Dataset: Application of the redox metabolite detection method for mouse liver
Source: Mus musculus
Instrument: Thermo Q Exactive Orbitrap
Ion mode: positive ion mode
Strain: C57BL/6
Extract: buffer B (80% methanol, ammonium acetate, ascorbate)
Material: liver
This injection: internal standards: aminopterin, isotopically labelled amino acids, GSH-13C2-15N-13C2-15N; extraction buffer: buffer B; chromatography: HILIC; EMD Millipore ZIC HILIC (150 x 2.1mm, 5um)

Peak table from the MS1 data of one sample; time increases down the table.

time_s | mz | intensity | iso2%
717 | 142.939 | 8.4e4 | -
717 | 695.070 | 4.2e4 | -
717 | 240.957 | 3.4e4 | -
717 | 232.170 | 3.2e4 | -
717 | 157.134 | 2.8e4 | -
717 | 145.170 | 2.8e4 | -
717 | 466.013 | 2.7e4 | -
717 | 332.005 | 2.5e4 | -
719 | 444.031 | 1.1e5 | -
719 | 164.921 | 1.1e5 | -
719 | 250.051 | 6.7e4 | -
719 | 438.379 | 4.4e4 | -
719 | 350.326 | 3.9e4 | -
719 | 239.922 | 3.3e4 | -
719 | 241.154 | 3.1e4 | -
719 | 204.913 | 3.1e4 | -
719 | 177.091 | 3.0e4 | -
719 | 224.084 | 2.8e4 | -
719 | 266.115 | 2.7e4 | -
719 | 448.290 | 2.6e4 | -
719 | 140.107 | 2.1e4 | -
719 | 115.123 | 1.9e4 | -
721 | 198.001 | 3.5e4 | -
721 | 116.053 | 2.9e4 | -
721 | 131.086 | 2.1e4 | -
721 | 435.300 | 2.0e4 | -
723 | 294.227 | 3.5e4 | -
723 | 332.999 | 3.0e4 | -
723 | 148.025 | 2.9e4 | -
723 | 185.092 | 2.9e4 | -
723 | 197.017 | 2.6e4 | -
723 | 188.130 | 2.4e4 | -
723 | 424.363 | 2.3e4 | -
723 | 408.272 | 2.2e4 | -
723 | 125.037 | 2.0e4 | -
726 | 220.925 | 3.9e4 | -
726 | 204.154 | 3.8e4 | -
726 | 168.123 | 3.3e4 | -
726 | 493.351 | 3.0e4 | -
726 | 198.906 | 2.9e4 | -
